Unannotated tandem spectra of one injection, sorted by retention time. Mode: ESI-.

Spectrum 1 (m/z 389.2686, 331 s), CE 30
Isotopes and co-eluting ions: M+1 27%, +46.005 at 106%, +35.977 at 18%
mz|Relative
345.281|1
389.268|100

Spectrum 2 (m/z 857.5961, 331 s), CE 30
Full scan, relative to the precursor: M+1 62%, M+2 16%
mz|Relative
96.960|1
279.233|1
391.284|2
465.303|100
466.307|6

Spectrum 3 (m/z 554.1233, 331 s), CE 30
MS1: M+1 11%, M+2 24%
mz|Relative
96.960|1
116.929|2
152.996|1
162.839|2
224.068|1
255.232|1
279.233|8
391.285|3
392.287|1
480.176|2
482.172|2
504.307|3
516.149|48
517.153|4
518.147|100
519.148|6
554.120|4

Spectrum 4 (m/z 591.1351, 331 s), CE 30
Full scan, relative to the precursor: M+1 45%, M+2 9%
mz|Relative
113.024|3
116.929|1
184.864|1
200.858|100
201.859|5
216.855|3
305.248|8
306.251|2
415.321|3
527.121|2
529.136|2
530.324|1
545.129|7
547.146|3
573.122|6

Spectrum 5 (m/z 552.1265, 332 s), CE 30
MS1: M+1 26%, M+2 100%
mz|Relative
113.024|4
125.873|1
152.995|2
160.842|1
375.289|2
480.173|3
514.141|4
516.148|100
517.152|3
552.128|3

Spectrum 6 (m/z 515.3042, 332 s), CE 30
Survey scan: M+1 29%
mz|Relative
100.933|1
116.928|3
435.198|1
515.303|100

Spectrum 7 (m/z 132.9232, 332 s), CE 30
mz|Relative
100.933|23
115.921|100
116.920|2
132.923|42

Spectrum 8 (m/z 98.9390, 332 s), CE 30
mz|Relative
55.019|1
98.939|100

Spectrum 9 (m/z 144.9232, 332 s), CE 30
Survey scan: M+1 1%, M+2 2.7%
mz|Relative
100.933|100
101.934|1
116.928|1
144.923|2

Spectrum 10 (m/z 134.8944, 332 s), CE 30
mz|Relative
134.866|2
134.894|100
134.921|1

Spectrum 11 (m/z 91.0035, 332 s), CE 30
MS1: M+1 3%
mz|Relative
44.998|100

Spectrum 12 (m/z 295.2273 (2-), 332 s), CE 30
mz|Relative
134.894|4
169.123|1
197.118|1
251.238|1
277.217|7
295.227|100

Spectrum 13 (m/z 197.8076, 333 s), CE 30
mz|Relative
160.842|23
162.839|64
197.808|100

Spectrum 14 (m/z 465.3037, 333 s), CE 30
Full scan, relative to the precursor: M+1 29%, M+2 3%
mz|Relative
96.960|8
465.303|100

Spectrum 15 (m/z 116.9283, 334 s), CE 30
mz|Relative
73.029|1
99.926|1
116.928|100

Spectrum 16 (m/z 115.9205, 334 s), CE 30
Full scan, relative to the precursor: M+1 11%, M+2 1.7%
mz|Relative
99.926|4
115.920|100

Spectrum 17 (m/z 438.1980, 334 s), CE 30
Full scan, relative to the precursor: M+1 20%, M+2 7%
mz|Relative
78.948|2
78.959|7
80.965|10
99.926|2
112.937|33
126.862|2
148.140|2
152.995|26
196.035|3
241.217|27
280.264|37
305.047|3
312.236|100
312.282|4
313.238|3
324.254|9
356.223|2
358.241|35
374.233|10
391.284|61
392.288|52
438.198|68

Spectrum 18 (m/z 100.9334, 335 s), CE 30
mz|Relative
99.926|1
100.933|100

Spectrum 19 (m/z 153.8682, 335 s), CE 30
mz|Relative
109.029|1
153.868|100

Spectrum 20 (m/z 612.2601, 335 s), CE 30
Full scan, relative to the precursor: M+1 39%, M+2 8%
mz|Relative
75.009|1
85.029|2
95.014|1
99.008|1
113.024|12
116.928|100
117.019|1
117.928|2
175.025|4
327.231|1
435.347|6
436.351|3
465.303|2
466.305|2

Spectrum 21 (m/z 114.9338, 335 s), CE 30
mz|Relative
41.998|1
97.931|2
99.926|4
114.934|100

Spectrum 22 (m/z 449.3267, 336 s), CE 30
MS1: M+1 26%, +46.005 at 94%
mz|Relative
152.996|1
449.326|100

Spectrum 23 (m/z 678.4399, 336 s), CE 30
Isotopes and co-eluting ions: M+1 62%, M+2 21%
mz|Relative
80.953|1
99.926|2
114.934|2
116.928|100
117.928|3
136.895|2
241.216|1
393.372|2
465.302|1

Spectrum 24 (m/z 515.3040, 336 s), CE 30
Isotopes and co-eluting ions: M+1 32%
mz|Relative
100.934|1
116.928|1
469.298|1
515.302|100

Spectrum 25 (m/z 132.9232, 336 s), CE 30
mz|Relative
100.933|23
115.920|100
116.921|3
132.923|40

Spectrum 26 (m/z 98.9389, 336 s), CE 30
mz|Relative
55.019|1
98.939|100

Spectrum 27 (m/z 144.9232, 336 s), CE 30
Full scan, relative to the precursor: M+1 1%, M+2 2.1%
mz|Relative
100.933|100
101.934|2
144.923|2

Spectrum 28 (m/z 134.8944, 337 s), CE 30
mz|Relative
117.918|1
134.894|100

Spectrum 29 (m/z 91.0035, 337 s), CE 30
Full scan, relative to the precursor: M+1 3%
mz|Relative
44.998|100

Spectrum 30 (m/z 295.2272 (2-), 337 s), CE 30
mz|Relative
62.901|1
96.961|2
97.121|1
126.602|1
132.900|2
134.894|33
152.383|1
167.632|1
185.118|8
195.139|3
209.154|33
223.170|3
250.840|1
276.820|4
277.217|51
277.256|2
277.820|1
295.227|100
492.244|2

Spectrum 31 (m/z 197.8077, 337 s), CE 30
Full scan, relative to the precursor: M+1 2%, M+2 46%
mz|Relative
160.842|23
162.839|62
197.807|100

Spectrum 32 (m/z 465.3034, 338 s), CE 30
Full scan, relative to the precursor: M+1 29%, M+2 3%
mz|Relative
96.960|8
465.303|100

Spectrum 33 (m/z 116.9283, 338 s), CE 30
mz|Relative
99.926|2
116.928|100

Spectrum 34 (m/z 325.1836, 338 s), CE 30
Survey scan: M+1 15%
mz|Relative
54.076|1
57.962|1
134.037|1
198.865|1
221.264|1
325.183|100

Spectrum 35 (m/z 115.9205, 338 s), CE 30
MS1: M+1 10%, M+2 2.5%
mz|Relative
99.926|3
115.920|100

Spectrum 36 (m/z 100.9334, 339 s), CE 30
mz|Relative
99.926|1
100.933|100

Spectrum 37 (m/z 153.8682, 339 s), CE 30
mz|Relative
153.868|100
153.901|1

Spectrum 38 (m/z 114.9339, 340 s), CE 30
mz|Relative
41.998|1
97.931|2
99.926|5
114.934|100

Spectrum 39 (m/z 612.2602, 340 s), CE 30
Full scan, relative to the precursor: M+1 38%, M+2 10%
mz|Relative
116.928|100
117.928|2

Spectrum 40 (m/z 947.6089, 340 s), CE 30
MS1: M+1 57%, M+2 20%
mz|Relative
196.038|10
214.048|2
255.232|100
256.236|3
452.277|66
453.280|2

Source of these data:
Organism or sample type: Mus musculus
MS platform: Thermo Orbitrap Exploris 120
Run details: strain: C57BL/6J; dose: 0 mg/kg; time: 8 weeks; material: ileal contents; extract: 80% methanol-water; treatment: saline control (gavage)
Dataset: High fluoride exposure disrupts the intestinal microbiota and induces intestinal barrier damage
